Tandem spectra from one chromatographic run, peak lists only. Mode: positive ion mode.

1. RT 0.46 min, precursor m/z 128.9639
[55.934, 478], [56.334, 28], [56.737, 25], [56.965, 999], [57.117, 55],
[57.355, 56], [57.934, 241]

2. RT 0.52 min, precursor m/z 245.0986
[55.936, 146], [70.032, 107], [70.068, 920], [72.937, 459], [90.899, 308],
[98.049, 745], [106.061, 999], [126.876, 246]

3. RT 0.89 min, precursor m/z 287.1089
[54.043, 999], [54.984, 721], [56.963, 273], [70.957, 221], [93.057, 532],
[107.961, 924], [107.984, 42], [115.056, 401], [116.045, 357], [127.045, 250],
[138.908, 399], [154.062, 706], [159.090, 433], [164.044, 142], [182.079, 369],
[206.079, 212], [243.173, 284]

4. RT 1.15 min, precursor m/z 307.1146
[53.032, 200], [55.928, 419], [68.041, 542], [70.952, 345], [72.042, 94],
[77.029, 999], [80.039, 584], [81.057, 589], [91.043, 389], [94.947, 424],
[118.037, 304], [119.964, 111], [136.091, 637], [136.954, 36], [140.035, 287],
[154.042, 174], [208.070, 351]

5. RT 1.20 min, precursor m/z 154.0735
[52.006, 303], [53.025, 89], [68.032, 54], [70.047, 999], [74.991, 100]

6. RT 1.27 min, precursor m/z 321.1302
[53.000, 890], [56.954, 351], [71.030, 999], [93.035, 550], [102.020, 186],
[107.017, 537], [131.042, 508], [132.991, 572], [150.009, 436], [151.009, 55],
[158.027, 276], [166.031, 146]

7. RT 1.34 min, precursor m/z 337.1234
[55.012, 310], [55.928, 423], [57.930, 249], [69.044, 492], [70.055, 47],
[71.042, 697], [72.929, 336], [91.043, 999], [117.047, 330], [120.042, 264],
[168.058, 297], [202.051, 395], [275.123, 382]

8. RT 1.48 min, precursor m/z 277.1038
[55.050, 328], [55.929, 115], [58.059, 238], [63.018, 289], [70.056, 121],
[77.031, 999], [79.046, 429], [91.045, 518], [92.046, 372], [95.052, 128],
[96.019, 235], [105.057, 469], [107.038, 92], [119.059, 129], [140.049, 538],
[144.062, 186]

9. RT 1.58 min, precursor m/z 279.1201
[51.023, 415], [57.055, 345], [66.039, 255], [77.036, 394], [130.074, 397],
[131.071, 378], [140.059, 999], [165.063, 674], [166.074, 188], [204.075, 50]

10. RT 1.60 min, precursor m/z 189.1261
[49.993, 217], [51.003, 281], [53.019, 87], [54.013, 92], [62.997, 286],
[65.012, 914], [66.012, 270], [75.997, 156], [77.008, 693], [78.014, 187],
[86.986, 82], [89.001, 302], [91.016, 792], [92.018, 131], [102.006, 253],
[103.010, 186], [107.001, 213], [115.007, 999], [116.011, 314], [128.008, 189],
[139.996, 101], [141.012, 117]

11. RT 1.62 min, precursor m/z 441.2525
[53.016, 696], [67.014, 575], [67.027, 536], [71.030, 393], [81.001, 449],
[81.033, 415], [82.037, 585], [85.030, 412], [91.018, 600], [93.029, 675],
[106.019, 380], [118.013, 999], [119.040, 430], [121.017, 531], [142.021, 345],
[146.995, 412], [155.019, 356], [171.051, 397], [175.982, 468], [186.942, 381],
[196.040, 654], [197.997, 425]

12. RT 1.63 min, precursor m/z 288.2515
[51.030, 385], [55.065, 999], [57.080, 599], [65.047, 290], [68.068, 99],
[69.083, 246], [70.080, 108], [92.072, 326], [94.080, 99], [97.021, 271],
[103.073, 327], [109.001, 144], [116.077, 245], [131.110, 421], [134.103, 281],
[144.106, 121], [156.106, 69]

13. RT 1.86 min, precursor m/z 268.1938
[51.018, 152], [65.031, 227], [66.039, 248], [77.030, 395], [78.034, 99],
[80.041, 384], [91.044, 401], [93.049, 121], [107.049, 112], [115.039, 165],
[117.044, 243], [118.052, 781], [127.038, 108], [128.044, 246], [129.054, 170],
[140.041, 207], [154.049, 101], [166.046, 165], [167.054, 999], [168.060, 533],
[169.068, 264], [182.071, 231]

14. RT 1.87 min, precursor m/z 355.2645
[55.047, 943], [65.033, 249], [67.047, 588], [77.029, 448], [79.046, 360],
[81.061, 759], [85.052, 328], [91.044, 999], [93.059, 440], [95.074, 389],
[105.057, 675], [107.072, 205], [117.055, 616], [119.070, 407], [128.044, 333],
[129.056, 657], [130.060, 332], [131.071, 293], [142.063, 278], [145.083, 242],
[167.061, 199], [169.080, 270]

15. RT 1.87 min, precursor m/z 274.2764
[55.049, 320], [56.043, 238], [57.064, 467], [58.057, 121], [68.043, 277],
[70.056, 999]

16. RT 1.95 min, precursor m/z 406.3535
[55.049, 65], [56.043, 21], [57.063, 586], [58.064, 115], [59.060, 24],
[68.043, 139], [70.020, 24], [70.058, 999], [71.062, 30], [72.034, 39],
[86.086, 42], [87.064, 35], [88.066, 130], [97.088, 54], [98.048, 22],
[98.084, 26], [132.082, 27], [141.130, 30], [210.194, 46], [275.335, 47]

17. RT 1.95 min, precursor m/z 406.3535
[55.014, 47], [56.042, 52], [57.064, 865], [58.060, 331], [68.041, 43],
[69.048, 35], [70.057, 999], [71.061, 27], [71.077, 106], [72.071, 58],
[82.058, 34], [84.073, 74], [85.074, 72], [86.049, 40], [86.084, 30],
[88.069, 65], [89.068, 47], [94.054, 46], [114.077, 29], [132.086, 23],
[146.100, 38]

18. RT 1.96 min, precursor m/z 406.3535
[55.035, 60], [55.050, 195], [57.063, 393], [58.065, 139], [68.043, 108],
[70.057, 999], [71.059, 192], [71.076, 93], [71.101, 22], [72.039, 59],
[72.073, 88], [84.072, 37], [88.064, 280], [89.045, 67], [95.075, 35],
[100.104, 68], [102.081, 121], [114.074, 70], [210.195, 56]

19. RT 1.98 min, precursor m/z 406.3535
[55.046, 58], [56.045, 49], [57.064, 297], [60.038, 50], [68.041, 114],
[69.066, 25], [70.057, 999], [71.058, 67], [71.077, 99], [71.090, 21],
[88.064, 85], [98.084, 41], [100.065, 35], [102.080, 167], [114.079, 60],
[154.058, 80], [157.127, 34], [233.092, 24]

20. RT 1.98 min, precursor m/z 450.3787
[55.064, 108], [56.060, 100], [57.081, 845], [58.078, 394], [59.046, 105],
[68.062, 249], [69.046, 45], [70.078, 999], [71.080, 85], [71.098, 234],
[72.096, 129], [85.095, 82], [86.078, 89], [86.113, 128], [88.091, 98],
[97.106, 53], [102.111, 135], [114.112, 76], [132.121, 47], [337.174, 87]

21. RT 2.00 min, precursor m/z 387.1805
[65.050, 23], [77.052, 464], [79.068, 384], [80.069, 34], [91.070, 36],
[103.072, 178], [105.088, 999], [106.091, 80]

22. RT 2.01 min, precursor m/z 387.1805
[51.030, 30], [65.051, 50], [77.052, 427], [79.068, 445], [80.070, 24],
[91.072, 60], [103.071, 267], [104.079, 26], [105.089, 999], [106.092, 118]

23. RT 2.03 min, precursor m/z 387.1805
[55.049, 24], [65.030, 44], [77.029, 446], [78.032, 51], [79.045, 546],
[91.043, 63], [103.042, 236], [104.049, 27], [105.058, 999], [106.061, 110]

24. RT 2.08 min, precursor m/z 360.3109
[55.048, 97], [56.043, 91], [57.065, 152], [58.059, 70], [63.018, 76],
[70.057, 689], [71.060, 50], [87.034, 999], [88.040, 109], [88.065, 60],
[91.040, 77], [128.953, 122], [130.045, 70], [141.051, 132], [159.072, 39],
[219.087, 89], [220.085, 27], [222.101, 29]

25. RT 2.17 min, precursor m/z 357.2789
[53.017, 158], [55.032, 979], [56.034, 123], [67.026, 828], [69.042, 116],
[77.007, 568], [79.021, 842], [81.035, 578], [82.038, 95], [91.015, 999],
[93.031, 549], [95.046, 349], [105.025, 861], [107.041, 377], [115.007, 103],
[117.021, 179], [119.034, 359], [121.048, 77], [131.029, 117], [133.045, 138],
[143.027, 92], [145.042, 84]

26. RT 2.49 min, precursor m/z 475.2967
[51.030, 26], [57.080, 999], [58.084, 34], [77.051, 226], [91.070, 93],
[93.089, 25], [95.065, 63], [98.999, 28], [105.086, 58], [106.087, 35],
[119.106, 46], [132.120, 32], [147.141, 34], [148.148, 27], [152.087, 75],
[153.096, 120], [154.099, 30], [157.027, 25], [175.043, 93], [215.062, 73],
[251.087, 136], [252.093, 38]

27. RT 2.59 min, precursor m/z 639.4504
[81.038, 58], [93.030, 50], [95.044, 50], [147.056, 50], [195.012, 52],
[203.995, 68], [205.011, 60], [220.009, 61], [221.015, 999], [222.020, 195],
[234.014, 172], [235.023, 77], [247.021, 147], [248.025, 117], [259.015, 55],
[261.031, 131], [262.037, 53], [273.023, 253], [274.029, 96], [287.033, 93],
[288.037, 72], [582.132, 71]

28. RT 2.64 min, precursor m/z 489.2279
[77.029, 157], [79.044, 183], [91.043, 73], [103.044, 31], [105.058, 999],
[106.060, 72], [119.035, 34]

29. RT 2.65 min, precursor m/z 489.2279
[77.039, 132], [79.054, 149], [91.053, 85], [93.068, 26], [103.053, 64],
[105.070, 999], [106.074, 78], [119.048, 29]

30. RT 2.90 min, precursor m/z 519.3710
[55.053, 32], [57.070, 999], [58.072, 78], [77.038, 49], [91.055, 49],
[104.105, 36], [105.066, 22], [132.090, 31], [138.011, 29], [147.114, 176],
[156.020, 451], [157.027, 33], [174.031, 138], [215.024, 21], [250.062, 856],
[251.065, 114], [306.119, 28]

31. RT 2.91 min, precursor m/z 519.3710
[55.053, 28], [57.070, 999], [58.071, 54], [77.039, 62], [91.053, 52],
[95.048, 26], [124.998, 32], [132.090, 37], [147.120, 54], [156.020, 254],
[174.033, 90], [215.022, 27], [250.063, 458], [251.061, 56], [306.121, 41]

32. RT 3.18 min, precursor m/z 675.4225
[69.031, 216], [70.062, 135], [71.049, 134], [77.038, 140], [85.026, 179],
[93.067, 126], [106.070, 105], [108.086, 256], [132.079, 400], [169.083, 192],
[174.126, 999], [175.130, 177], [198.121, 103], [209.068, 124], [235.122, 340],
[301.171, 174], [371.236, 98], [372.237, 103], [392.169, 188], [429.210, 106],
[524.306, 117], [590.339, 119]

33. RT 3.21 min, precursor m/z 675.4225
[67.054, 175], [73.026, 230], [85.099, 143], [91.053, 195], [94.070, 131],
[102.087, 221], [102.125, 146], [105.066, 372], [132.077, 316], [145.090, 309],
[147.113, 130], [174.127, 999], [174.183, 231], [223.096, 168], [278.187, 114],
[301.171, 246], [312.200, 194], [379.166, 213], [381.249, 128], [465.204, 163],
[499.292, 155], [500.250, 155]

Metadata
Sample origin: Antarctic bacteria
Instrument: Agilent QTOF
Medium: CGA
Study: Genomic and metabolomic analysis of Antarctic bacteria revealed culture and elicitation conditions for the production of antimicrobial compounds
